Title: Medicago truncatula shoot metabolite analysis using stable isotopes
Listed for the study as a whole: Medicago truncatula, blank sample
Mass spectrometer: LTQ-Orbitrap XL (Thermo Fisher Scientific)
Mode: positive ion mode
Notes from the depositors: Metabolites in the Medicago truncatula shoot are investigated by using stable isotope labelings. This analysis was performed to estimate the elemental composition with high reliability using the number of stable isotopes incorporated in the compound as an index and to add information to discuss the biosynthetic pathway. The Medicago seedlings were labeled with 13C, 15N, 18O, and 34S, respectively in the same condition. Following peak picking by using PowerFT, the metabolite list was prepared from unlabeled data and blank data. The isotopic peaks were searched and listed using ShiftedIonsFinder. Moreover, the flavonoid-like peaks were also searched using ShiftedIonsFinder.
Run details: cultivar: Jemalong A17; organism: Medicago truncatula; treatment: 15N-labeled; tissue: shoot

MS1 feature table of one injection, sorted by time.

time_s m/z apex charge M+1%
1077 331.100 4.6e5 1 13
1077 194.550 2.2e5 - -
1077 342.213 2.1e5 1 15
1077 231.050 1.4e5 - -
1079 399.177 8.4e5 - -
1079 401.171 6.0e5 1 20
1079 400.174 4.4e5 - -
1079 127.039 1.7e5 - -
1079 421.159 1.5e5 - -
1079 392.119 1.3e5 - -
1082 455.117 5.3e5 1 19
1082 478.193 4.8e5 1 22
1082 215.105 3.6e5 1 9
1084 342.176 8.4e5 1 15
1084 398.203 5.0e5 1 16
1084 214.108 4.7e5 1 12
1084 347.132 4.0e5 1 15
1084 163.097 3.8e5 - -
1084 325.150 2.7e5 1 17
1084 382.208 2.2e5 1 21
1084 387.163 1.8e5 1 20
1086 102.034 3.5e5 - -
1086 713.268 2.0e5 1 19
1086 483.157 1.2e5 - -
1088 367.160 3.5e5 1 15
1088 235.131 2.4e5 - -
1088 175.148 1.7e5 - -
1088 406.244 1.6e5 - -
1088 411.200 1.6e5 - -
1088 234.134 1.5e5 - -
1090 403.197 6.9e5 1 19
1090 403.158 1.2e5 - -
1092 324.137 2.9e5 1 27
1092 323.140 1.4e5 - -
1094 249.061 7.0e5 1 9
1094 325.134 4.0e5 1 22
1094 222.071 3.0e5 2 18
1094 368.192 2.6e5 - -
1094 427.172 2.3e5 - -
1094 319.152 2.0e5 - -
1094 662.288 1.9e5 - -
1094 210.563 1.8e5 - -
1094 305.124 1.7e5 - -
1094 569.251 1.6e5 1 59
1094 429.166 1.6e5 - -
1094 323.134 1.4e5 - -
1094 201.558 1.3e5 - -
1094 407.087 1.3e5 - -
1094 231.050 1.3e5 - -
1096 384.187 2.2e5 1 15
1096 349.150 1.5e5 1 15
1100 305.077 2.6e5 1 14
1100 369.166 2.5e5 - -
1100 371.160 1.6e5 - -
1100 370.163 1.5e5 - -
1102 187.560 5.8e5 2 16
1102 163.060 2.6e5 - -
1102 340.197 1.8e5 1 17
1102 297.123 1.8e5 - -
1102 379.092 1.5e5 - -
1102 145.050 1.4e5 - -
1102 176.052 1.2e5 - -
1104 382.208 1.9e5 - -
1104 470.224 1.9e5 - -
1104 359.134 1.7e5 - -
1104 365.181 1.4e5 - -
1104 453.197 1.3e5 - -
1108 186.957 5.6e5 - -
1108 158.962 3.4e5 - -
1108 569.250 1.6e5 - -
1108 331.129 1.6e5 - -
1108 199.988 1.3e5 - -
1108 173.030 1.2e5 - -
1108 390.140 1.2e5 - -
1110 434.203 7.0e5 1 21
1110 399.166 7.0e5 1 20
1110 427.195 5.9e5 1 22
1110 439.158 5.7e5 1 20
1110 365.145 4.2e5 1 16
1110 299.077 3.7e5 - -
1110 425.202 3.1e5 1 19
1110 237.112 2.5e5 - -
1110 383.155 2.5e5 - -
1110 211.055 1.7e5 - -
1110 228.065 1.7e5 - -
1110 135.102 1.6e5 - -
1110 437.145 1.2e5 - -
1112 222.083 3.3e5 - -
1112 387.202 3.3e5 1 17
1112 191.143 3.1e5 - -
1112 364.124 1.9e5 - -
1112 530.214 1.4e5 - -
1112 207.138 1.3e5 - -
1112 351.181 1.2e5 - -
1114 370.171 2.7e5 1 14
1114 335.134 1.5e5 - -
1114 317.124 1.4e5 - -
1114 375.127 1.2e5 - -
1115 331.151 4.2e5 1 18
1115 471.082 3.6e5 1 16
1115 344.228 2.7e5 - -
1115 433.118 2.2e5 - -
1115 372.260 1.5e5 - -
1117 452.109 5.2e5 2 46
1117 793.209 4.0e5 1 36
1117 613.172 2.4e5 2 75
1117 309.191 2.2e5 - -
1117 467.162 2.1e5 - -
1117 910.321 1.9e5 1 24
1117 668.173 1.9e5 - -
1117 108.284 1.9e5 - -
1117 763.279 1.7e5 - -
1117 903.208 1.6e5 - -
1117 307.103 1.6e5 - -
1117 466.165 1.2e5 - -
1117 368.155 1.2e5 - -
1118 558.172 6.5e5 2 61
1118 777.244 6.3e5 1 42
1118 433.121 3.6e5 1 21
1118 774.236 3.4e5 2 74
1118 471.091 3.2e5 1 19
1118 719.236 3.1e5 2 65
1118 433.151 3.0e5 1 32
1118 361.090 2.6e5 - -
1118 433.114 2.5e5 - -
1118 433.159 2.1e5 - -
1118 589.199 1.8e5 - -
1118 433.108 1.7e5 - -
1118 450.162 1.3e5 - -
1118 1094.416 1.3e5 - -
1120 201.558 8.3e5 2 17
1120 231.050 6.5e5 1 11
1120 497.115 6.5e5 1 19
1120 342.108 6.4e5 2 24
1120 367.161 6.3e5 1 20
1120 503.172 6.0e5 2 47
1120 433.126 5.9e5 1 13
1120 341.158 5.9e5 1 38
1120 479.104 5.6e5 1 15
1120 314.076 4.4e5 2 26
1120 571.188 4.3e5 1 21
1120 553.178 3.7e5 1 27
1120 645.262 3.6e5 1 29
1120 683.208 3.6e5 1 28
1120 173.526 3.4e5 2 12
1120 664.235 3.3e5 2 60
1120 888.373 3.2e5 1 47
1120 281.160 2.9e5 - -
1120 515.126 2.1e5 - -
1120 892.368 2.0e5 - -
1120 461.094 1.9e5 - -
1120 305.124 1.8e5 - -
1120 989.372 1.8e5 - -
1120 1005.336 1.8e5 - -
1120 105.018 1.7e5 - -
1120 689.226 1.4e5 - -
1120 443.213 1.3e5 - -
1120 267.072 1.2e5 - -
1120 384.187 1.2e5 - -
1122 344.135 7.1e5 1 15
1122 778.372 5.0e5 1 31
1122 407.087 1.9e5 1 16
1122 783.328 1.5e5 - -
1122 465.195 1.5e5 - -
1122 361.081 1.4e5 - -
1122 893.328 1.4e5 - -
1122 326.218 1.3e5 - -
1123 155.155 5.1e5 1 10
1123 239.086 4.8e5 2 16
1123 484.276 3.8e5 1 18
1123 295.103 3.0e5 - -
1123 400.150 2.0e5 - -
1123 307.176 2.0e5 - -
1123 421.208 1.2e5 - -
1125 367.151 6.0e5 - -
1125 369.145 3.7e5 1 17
1125 368.148 3.0e5 - -
1125 335.124 1.3e5 - -
1129 216.087 3.7e5 - -
1129 1079.101 3.1e5 3 131
1129 925.516 1.7e5 - -
1129 925.373 1.5e5 - -
1129 925.659 1.5e5 - -
1129 1078.933 1.5e5 3 303
1129 925.230 1.4e5 - -
1130 406.208 5.2e5 1 17
1130 278.164 3.0e5 - -
1130 411.163 2.8e5 1 21
1130 209.118 2.5e5 - -
1130 412.218 1.9e5 - -
1130 424.255 1.4e5 - -
1130 585.276 1.4e5 - -
1130 214.068 1.2e5 - -
1130 419.156 1.2e5 - -
1132 425.202 2.5e5 - -
1132 386.239 2.0e5 - -
1132 465.188 1.9e5 1 42
1132 358.208 1.7e5 - -
1132 420.187 1.6e5 - -
1132 139.052 1.5e5 - -
